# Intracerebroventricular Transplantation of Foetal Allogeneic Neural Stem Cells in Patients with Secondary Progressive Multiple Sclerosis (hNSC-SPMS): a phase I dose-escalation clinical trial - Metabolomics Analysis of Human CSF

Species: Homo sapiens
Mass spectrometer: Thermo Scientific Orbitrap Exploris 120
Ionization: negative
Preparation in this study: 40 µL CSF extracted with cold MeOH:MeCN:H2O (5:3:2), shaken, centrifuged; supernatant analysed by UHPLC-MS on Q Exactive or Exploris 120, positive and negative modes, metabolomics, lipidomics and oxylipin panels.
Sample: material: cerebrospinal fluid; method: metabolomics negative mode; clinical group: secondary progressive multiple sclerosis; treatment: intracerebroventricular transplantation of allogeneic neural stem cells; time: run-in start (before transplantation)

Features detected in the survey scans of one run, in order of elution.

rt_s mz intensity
122 307.195 3.9e5
122 167.020 3.8e5
122 819.596 3.6e5
122 828.576 3.2e5
122 832.601 1.8e5
122 277.130 1.8e5
122 180.957 1.4e5
122 524.299 1.2e5
122 748.528 1.2e5
122 793.535 1.0e5
122 734.553 9.9e4
122 768.532 9.2e4
122 431.032 8.7e4
122 740.523 8.4e4
122 825.548 8.1e4
122 775.596 7.1e4
122 88.040 7.1e4
122 869.675 6.7e4
122 431.177 6.4e4
122 830.592 9.3e5
122 337.206 7.2e5
122 427.032 3.8e5
122 764.524 2.7e5
122 842.592 2.6e5
122 429.029 1.5e5
122 391.056 1.5e5
122 435.252 1.4e5
122 433.012 1.4e5
122 858.586 1.2e5
122 789.548 1.1e5
122 291.160 1.1e5
122 227.129 9.3e4
122 776.561 7.8e4
122 182.955 7.1e4
122 165.056 6.5e4
122 285.171 2.8e5
122 195.103 2.0e5
122 175.076 1.8e5
122 65.015 1.4e5
122 248.080 7.9e4
122 471.261 7.4e4
123 270.208 4.8e5
123 827.564 2.9e5
123 747.517 1.7e5
123 309.171 1.3e5
123 772.529 8.8e4
123 790.539 8.8e4
123 163.076 9.5e5
123 786.529 7.5e5
123 812.545 4.3e5
123 417.211 4.0e5
123 283.049 1.6e5
123 715.126 1.5e5
123 446.170 1.4e5
123 191.071 1.4e5
123 824.545 1.3e5
123 780.567 1.3e5
123 844.571 1.1e5
123 276.118 9.3e4
123 445.085 7.6e4
123 717.527 7.4e4
123 745.550 7.2e4
123 794.529 6.8e4
123 467.232 6.3e4
123 357.014 4.8e5
123 461.116 3.1e5
123 869.611 2.3e5
123 257.051 1.5e5
123 482.255 1.5e5
123 281.249 1.4e5
123 136.863 1.2e5
123 147.947 1.1e5
123 227.022 1.1e5
123 225.796 9.8e4
123 917.981 8.2e4
123 729.141 7.7e4
123 782.497 7.1e4
124 277.145 4.7e5
124 321.211 3.0e5
124 256.054 2.9e5
124 841.580 2.7e5
124 742.539 1.5e5
124 265.093 7.5e4
124 245.845 7.4e4
124 353.031 8.8e5
124 811.532 6.4e5
124 301.041 5.4e5
124 831.595 5.1e5
124 352.033 4.0e5
124 469.284 2.2e5
124 291.016 2.1e5
124 378.054 1.6e5
124 608.321 9.8e4
124 417.322 9.2e4
124 419.283 9.1e4
124 656.160 8.0e4
124 832.511 7.9e4
124 774.529 7.8e4
124 833.610 7.5e4
124 371.066 7.2e4
